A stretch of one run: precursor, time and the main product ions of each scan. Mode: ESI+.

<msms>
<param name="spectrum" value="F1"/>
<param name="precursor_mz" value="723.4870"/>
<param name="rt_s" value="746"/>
<mz_values>81.031 140.067 184.886 251.044 327.079 383.142 439.205 441.294 495.269 496.269 551.326 552.328 553.340 607.390 608.399 609.406 663.445 664.455 665.457 685.436 686.320 686.442 687.436 721.500</mz_values>
<intensity_values>3.1 2.5 2.4 2.3 3.7 4.7 12.7 2.4 19.6 6.9 13.2 4.5 2.7 16.2 5.3 2.5 19.5 16.4 2.5 100.0 2.8 38.6 3.1 2.1</intensity_values>
</msms>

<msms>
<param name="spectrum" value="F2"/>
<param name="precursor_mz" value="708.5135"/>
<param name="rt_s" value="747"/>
<mz_values>117.091 168.041 175.135 194.105 260.094 306.202 327.078 351.009 363.189 375.070 383.145 439.204 440.211 495.180 495.262 496.264 551.333 552.338 552.525 553.338 579.984 607.390 608.394 663.390 663.461 664.454 665.455 704.845 704.968 705.458 705.796 706.134 706.396 706.483 706.806 708.511</mz_values>
<intensity_values>7.4 10.9 7.2 7.4 7.4 7.7 8.9 7.7 8.2 7.7 17.6 20.8 8.9 7.4 47.0 7.9 40.4 19.6 9.2 7.9 7.4 38.4 13.6 9.7 59.9 33.7 8.4 7.2 7.2 35.2 21.3 27.7 14.1 20.5 26.2 100.0</intensity_values>
</msms>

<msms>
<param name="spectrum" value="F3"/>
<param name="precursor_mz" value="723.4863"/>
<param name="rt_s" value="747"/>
<mz_values>87.045 251.045 383.144 384.145 439.200 440.207 495.268 496.271 551.328 552.332 607.389 608.399 663.456 664.453 685.438 686.442 687.449 703.442 721.148 723.485</mz_values>
<intensity_values>3.5 2.7 4.6 2.4 6.9 2.4 16.0 2.9 9.2 4.7 11.5 2.1 25.4 11.3 100.0 29.8 4.9 2.7 2.4 2.0</intensity_values>
</msms>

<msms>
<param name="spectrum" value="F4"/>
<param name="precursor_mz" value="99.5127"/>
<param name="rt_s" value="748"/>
<mz_values>88.003 88.509 97.008 99.512</mz_values>
<intensity_values>20.4 19.4 69.1 100.0</intensity_values>
</msms>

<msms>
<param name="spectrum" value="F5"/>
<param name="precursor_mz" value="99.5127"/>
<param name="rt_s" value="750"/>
<mz_values>88.004 97.008 98.009</mz_values>
<intensity_values>32.2 100.0 20.0</intensity_values>
</msms>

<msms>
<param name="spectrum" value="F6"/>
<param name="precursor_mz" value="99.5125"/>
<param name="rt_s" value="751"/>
<mz_values>74.936 84.814 87.704 88.010 88.217 90.507 92.784 97.010 99.513</mz_values>
<intensity_values>11.5 8.3 5.1 26.7 17.5 12.4 12.4 100.0 60.4</intensity_values>
</msms>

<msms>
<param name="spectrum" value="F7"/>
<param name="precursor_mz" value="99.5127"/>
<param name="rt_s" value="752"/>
<mz_values>83.996 88.004 97.011</mz_values>
<intensity_values>9.3 51.4 100.0</intensity_values>
</msms>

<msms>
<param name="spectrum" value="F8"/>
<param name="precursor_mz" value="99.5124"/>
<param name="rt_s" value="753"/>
<mz_values>74.940 79.000 88.004 89.019 97.011 98.008</mz_values>
<intensity_values>19.8 31.1 84.9 11.3 100.0 51.9</intensity_values>
</msms>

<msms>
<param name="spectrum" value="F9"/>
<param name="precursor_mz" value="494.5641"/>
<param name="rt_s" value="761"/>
<mz_values>80.911 101.073 101.092 146.124 146.916 153.003 158.966 160.906 162.908 180.915 181.117 190.908 221.023 226.260 239.119 253.222 270.325 283.162 284.262 284.822 291.798 296.109 302.824 326.878 337.825 365.172 388.204 422.715 449.746 457.340 466.806 468.013 491.393 492.340 492.543 494.567</mz_values>
<intensity_values>2.8 3.8 2.6 3.7 3.9 2.3 2.7 2.3 3.9 2.3 4.4 3.9 2.2 2.5 3.2 2.9 2.6 2.3 3.3 2.2 4.4 3.6 2.5 2.4 3.2 2.3 2.3 2.2 2.4 2.6 2.7 2.3 2.5 2.9 3.6 100.0</intensity_values>
</msms>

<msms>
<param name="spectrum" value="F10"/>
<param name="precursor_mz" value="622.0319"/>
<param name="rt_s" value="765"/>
<mz_values>87.042 90.977 144.921 158.126 159.980 173.010 187.961 188.893 189.102 190.903 200.123 219.007 238.911 284.914 286.087 290.826 297.204 302.829 334.951 351.952 371.239 372.030 392.788 406.911 415.918 416.683 477.984 485.788 486.869 567.353 584.634 589.962 619.249 619.362 620.371 622.029</mz_values>
<intensity_values>9.1 18.2 8.8 8.1 14.6 9.1 8.4 7.5 9.1 8.8 10.1 9.1 7.8 7.8 9.4 7.5 7.8 8.4 8.4 7.5 11.7 7.8 8.4 8.4 8.1 11.7 13.3 8.1 9.4 9.7 11.0 10.1 11.0 77.9 32.2 100.0</intensity_values>
</msms>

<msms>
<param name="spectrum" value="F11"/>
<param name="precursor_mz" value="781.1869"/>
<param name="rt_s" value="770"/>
<mz_values>87.045 117.089 157.122 167.057 184.074 223.061 225.042 285.009 298.087 299.066 300.068 355.070 356.066 357.066 358.066 359.028 360.028 371.102 372.093 373.103 377.091 425.426 430.089 678.977 682.600 693.998 724.819 725.103 726.161 743.209 748.512 763.503 778.475 778.518 779.235 781.189</mz_values>
<intensity_values>10.9 4.1 4.2 4.1 16.1 6.8 6.2 4.7 3.9 4.7 6.8 11.9 11.8 4.3 5.5 10.7 3.2 9.5 4.4 4.5 3.3 3.4 4.3 3.1 3.6 11.9 3.3 3.1 3.2 4.3 3.5 3.1 7.4 3.6 4.1 100.0</intensity_values>
</msms>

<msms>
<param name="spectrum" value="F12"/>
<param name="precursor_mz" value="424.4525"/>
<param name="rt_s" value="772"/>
<mz_values>80.949 135.970 153.997 156.978 163.032 181.976 190.891 198.992 199.829 200.196 225.100 228.231 234.905 242.862 254.986 256.272 287.882 298.979 310.802 312.832 320.846 327.080 337.038 359.701 359.796 362.219 370.672 377.787 378.137 381.271 384.743 396.818 402.738 422.155 422.898 424.452</mz_values>
<intensity_values>4.1 2.9 3.6 2.5 2.5 3.2 2.9 2.8 1.8 4.6 2.9 5.4 2.5 3.0 4.1 4.9 3.3 2.2 3.3 2.8 4.3 4.6 2.6 3.2 3.2 2.2 3.7 2.4 2.8 2.8 2.2 4.2 2.5 2.6 5.0 100.0</intensity_values>
</msms>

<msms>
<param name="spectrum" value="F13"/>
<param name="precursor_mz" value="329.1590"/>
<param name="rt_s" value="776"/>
<mz_values>89.875 90.977 116.986 117.963 162.907 175.039 179.118 184.889 185.089 190.885 192.875 212.873 213.092 213.997 214.107 214.888 220.873 233.870 234.910 235.902 240.905 245.880 248.904 251.908 253.900 256.890 262.865 263.890 265.884 282.897 286.904 293.226 296.985 327.142 327.277 329.157</mz_values>
<intensity_values>8.2 20.3 10.9 11.7 28.5 12.5 5.9 8.6 9.0 6.6 10.2 9.8 6.2 6.6 12.5 13.7 5.9 7.8 12.5 10.9 7.0 7.8 13.7 9.4 7.4 10.2 12.5 44.9 15.2 6.6 8.6 14.5 10.9 8.6 9.8 100.0</intensity_values>
</msms>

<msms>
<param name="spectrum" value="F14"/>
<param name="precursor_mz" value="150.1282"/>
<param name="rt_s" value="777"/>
<mz_values>91.053 109.077 117.010 122.095 128.967 150.126</mz_values>
<intensity_values>14.7 15.2 15.7 10.3 11.3 100.0</intensity_values>
</msms>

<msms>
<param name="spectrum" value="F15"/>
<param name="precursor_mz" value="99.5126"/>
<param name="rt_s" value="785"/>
<mz_values>78.999 87.004 88.003 88.024 97.009 98.008</mz_values>
<intensity_values>16.7 8.8 28.2 11.6 100.0 19.0</intensity_values>
</msms>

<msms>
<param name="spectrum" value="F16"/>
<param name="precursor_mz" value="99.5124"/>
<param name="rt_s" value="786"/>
<mz_values>74.936 80.127 88.501 90.510 97.010 97.508 98.007 99.513</mz_values>
<intensity_values>4.1 10.1 8.4 13.9 62.5 7.1 8.4 100.0</intensity_values>
</msms>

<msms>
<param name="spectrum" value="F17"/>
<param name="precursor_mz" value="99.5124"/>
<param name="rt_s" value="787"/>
<mz_values>88.005 93.003 97.010 97.904</mz_values>
<intensity_values>22.1 10.0 100.0 7.9</intensity_values>
</msms>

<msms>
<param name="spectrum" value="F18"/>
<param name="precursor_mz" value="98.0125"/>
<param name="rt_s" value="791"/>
<mz_values>79.000 98.016</mz_values>
<intensity_values>100.0 72.0</intensity_values>
</msms>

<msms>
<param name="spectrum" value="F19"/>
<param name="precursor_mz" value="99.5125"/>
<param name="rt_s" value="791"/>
<mz_values>74.940 88.005 89.006 89.950 90.001 92.950 94.001 97.009 97.037 97.094</mz_values>
<intensity_values>6.0 60.6 6.7 4.1 7.4 4.3 6.9 100.0 7.9 2.6</intensity_values>
</msms>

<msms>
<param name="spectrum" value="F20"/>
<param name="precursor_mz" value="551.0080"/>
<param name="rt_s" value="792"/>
<mz_values>75.007 94.896 95.012 115.964 158.044 250.911 270.813 301.903 318.823 381.902 434.706 449.853 485.738 506.765 513.881 516.289 526.508 527.001 527.994 528.220 528.489 528.694 528.996 529.452 529.500 536.996 537.495 537.894 537.998 538.991 539.507 539.747 539.993 540.501 541.512 545.954</mz_values>
<intensity_values>10.3 10.9 25.0 20.8 8.3 8.7 8.3 9.9 9.3 12.2 9.6 9.9 10.3 9.6 9.6 10.9 18.9 9.6 58.0 9.6 17.6 10.9 16.3 9.0 10.9 100.0 19.6 9.0 22.4 12.2 22.8 8.7 9.0 19.2 8.7 13.1</intensity_values>
</msms>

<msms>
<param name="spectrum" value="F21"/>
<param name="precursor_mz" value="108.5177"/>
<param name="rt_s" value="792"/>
<mz_values>88.003 92.946 97.011 98.014 98.121 98.950 100.008 106.015</mz_values>
<intensity_values>8.0 6.6 34.2 100.0 9.0 4.6 9.0 8.7</intensity_values>
</msms>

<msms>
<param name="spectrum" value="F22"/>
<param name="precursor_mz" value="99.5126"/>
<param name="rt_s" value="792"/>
<mz_values>74.934 88.005 89.007 92.948 97.010 97.077 98.008</mz_values>
<intensity_values>4.8 39.1 5.5 2.4 100.0 2.0 6.8</intensity_values>
</msms>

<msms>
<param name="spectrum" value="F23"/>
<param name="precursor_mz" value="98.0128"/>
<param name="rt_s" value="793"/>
<mz_values>88.003 89.000 98.012</mz_values>
<intensity_values>100.0 25.2 62.2</intensity_values>
</msms>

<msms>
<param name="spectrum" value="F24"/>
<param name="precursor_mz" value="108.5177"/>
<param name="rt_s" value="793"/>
<mz_values>96.009 97.011 97.947 98.013 101.007 106.014</mz_values>
<intensity_values>10.2 31.0 7.8 100.0 9.4 8.9</intensity_values>
</msms>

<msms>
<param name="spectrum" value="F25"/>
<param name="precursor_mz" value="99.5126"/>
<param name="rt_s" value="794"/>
<mz_values>79.000 87.002 88.004 89.002 92.948 96.009 96.968 97.010 98.008</mz_values>
<intensity_values>10.0 2.7 39.2 8.4 6.9 6.7 2.3 100.0 3.1</intensity_values>
</msms>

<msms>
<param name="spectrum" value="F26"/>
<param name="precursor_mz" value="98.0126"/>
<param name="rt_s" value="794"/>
<mz_values>78.999 83.995 88.006 92.036 96.010 98.012</mz_values>
<intensity_values>18.4 28.1 100.0 22.8 50.9 26.3</intensity_values>
</msms>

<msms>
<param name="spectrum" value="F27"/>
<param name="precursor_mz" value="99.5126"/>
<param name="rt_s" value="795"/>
<mz_values>74.937 78.999 88.005 97.009 98.008</mz_values>
<intensity_values>2.4 3.5 20.9 100.0 14.4</intensity_values>
</msms>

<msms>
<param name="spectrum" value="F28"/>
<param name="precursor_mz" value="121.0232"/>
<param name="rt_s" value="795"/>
<mz_values>84.994 93.959 94.899 96.999 97.013 98.009 101.012 101.950 109.017 109.054 110.014 111.022 112.015 114.979 115.967 116.976 117.950 118.019 118.043 119.019</mz_values>
<intensity_values>18.5 15.8 7.5 11.6 15.1 14.4 17.1 23.3 15.1 7.5 65.8 28.1 14.4 100.0 28.8 20.5 25.3 45.9 11.0 15.8</intensity_values>
</msms>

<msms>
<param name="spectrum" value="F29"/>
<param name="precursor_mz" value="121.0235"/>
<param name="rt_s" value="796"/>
<mz_values>76.933 78.930 88.003 96.937 100.013 101.007 106.952 109.016 111.947 112.965 114.981 115.965 116.972 118.024 118.966</mz_values>
<intensity_values>9.1 9.1 17.4 9.6 12.2 9.6 12.2 100.0 9.6 7.0 74.8 19.1 32.2 22.2 9.6</intensity_values>
</msms>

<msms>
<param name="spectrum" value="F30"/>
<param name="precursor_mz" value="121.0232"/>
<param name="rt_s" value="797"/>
<mz_values>91.958 92.907 97.008 98.004 101.952 106.017 107.013 107.030 109.018 109.113 110.013 111.008 113.964 114.954 114.979 116.026 116.976 117.978 118.020 118.975 119.019</mz_values>
<intensity_values>6.2 6.5 9.4 10.0 11.7 10.0 16.1 12.0 43.4 8.8 15.0 7.3 5.6 5.3 30.2 9.1 9.7 6.2 100.0 6.7 6.7</intensity_values>
</msms>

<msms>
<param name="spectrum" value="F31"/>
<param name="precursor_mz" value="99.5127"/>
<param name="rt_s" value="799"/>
<mz_values>83.995 87.006 88.003 88.023 89.005 91.965 95.981 96.008 96.978 97.009 98.006</mz_values>
<intensity_values>4.2 25.1 3.4 11.8 3.5 2.9 4.6 15.7 5.5 100.0 5.5</intensity_values>
</msms>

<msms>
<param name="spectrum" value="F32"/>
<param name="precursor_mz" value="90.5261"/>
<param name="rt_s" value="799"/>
<mz_values>79.019 86.018 86.989 87.004 88.007 88.023 89.002 89.022</mz_values>
<intensity_values>31.6 9.7 8.3 60.9 30.2 100.0 7.8 7.2</intensity_values>
</msms>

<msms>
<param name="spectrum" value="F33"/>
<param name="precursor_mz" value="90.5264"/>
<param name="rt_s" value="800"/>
<mz_values>78.000 79.018 86.017 87.006 88.006 88.024 88.118</mz_values>
<intensity_values>11.6 13.5 19.0 10.3 26.1 100.0 5.2</intensity_values>
</msms>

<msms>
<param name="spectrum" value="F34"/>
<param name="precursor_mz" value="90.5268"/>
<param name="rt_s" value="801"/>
<mz_values>79.019 86.020 87.005 88.004 88.023</mz_values>
<intensity_values>84.7 17.8 50.5 16.8 100.0</intensity_values>
</msms>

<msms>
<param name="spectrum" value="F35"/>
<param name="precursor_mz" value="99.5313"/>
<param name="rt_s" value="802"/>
<mz_values>79.020 87.004 87.975 88.004 88.024 90.949 92.943 96.010 97.011 97.026 97.942 98.006</mz_values>
<intensity_values>10.3 72.0 11.9 10.3 47.6 6.1 7.1 66.3 100.0 32.5 6.1 42.8</intensity_values>
</msms>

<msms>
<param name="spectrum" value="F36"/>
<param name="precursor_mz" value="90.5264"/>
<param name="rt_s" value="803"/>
<mz_values>77.999 79.017 87.004 88.004 88.023 88.111</mz_values>
<intensity_values>10.4 31.3 87.5 43.4 100.0 16.5</intensity_values>
</msms>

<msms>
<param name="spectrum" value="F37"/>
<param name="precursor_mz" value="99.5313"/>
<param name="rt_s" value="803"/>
<mz_values>74.935 77.999 79.003 86.985 87.005 87.984 88.005 88.023 90.948 91.029 92.947 96.009 96.057 97.011 98.006</mz_values>
<intensity_values>4.5 12.5 13.0 6.5 15.3 7.1 30.9 36.0 13.6 16.1 5.9 51.6 3.1 100.0 17.6</intensity_values>
</msms>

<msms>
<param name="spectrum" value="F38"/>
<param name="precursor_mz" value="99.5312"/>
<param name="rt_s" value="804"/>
<mz_values>78.999 79.017 83.085 87.004 87.992 88.008 88.019 92.944 96.010 96.059 97.009 98.010</mz_values>
<intensity_values>20.6 10.3 16.8 87.1 13.5 14.8 25.2 14.8 92.2 18.7 100.0 45.2</intensity_values>
</msms>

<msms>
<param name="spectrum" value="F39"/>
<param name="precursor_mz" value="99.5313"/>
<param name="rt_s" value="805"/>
<mz_values>79.020 82.997 86.020 87.004 88.005 88.022 89.002 90.950 96.005 97.010 98.011 98.024</mz_values>
<intensity_values>8.8 9.1 13.8 93.9 9.1 22.9 30.0 8.1 31.0 100.0 23.2 24.2</intensity_values>
</msms>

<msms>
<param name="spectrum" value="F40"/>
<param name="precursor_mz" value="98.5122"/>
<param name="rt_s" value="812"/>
<mz_values>86.017 87.004 87.077 90.950 91.028 95.012 95.869 96.010 96.040 96.103 97.010</mz_values>
<intensity_values>8.8 90.1 8.3 14.7 8.3 18.2 7.2 100.0 5.9 4.8 11.2</intensity_values>
</msms>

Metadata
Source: Mus musculus
Mass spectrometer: Bruker impact HD (Q-TOF)
Preparation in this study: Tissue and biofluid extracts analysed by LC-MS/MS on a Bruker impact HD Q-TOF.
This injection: material: urine; time: embryonic day 17.5; treatment: poly(I:C) (maternal immune stimulation)
Data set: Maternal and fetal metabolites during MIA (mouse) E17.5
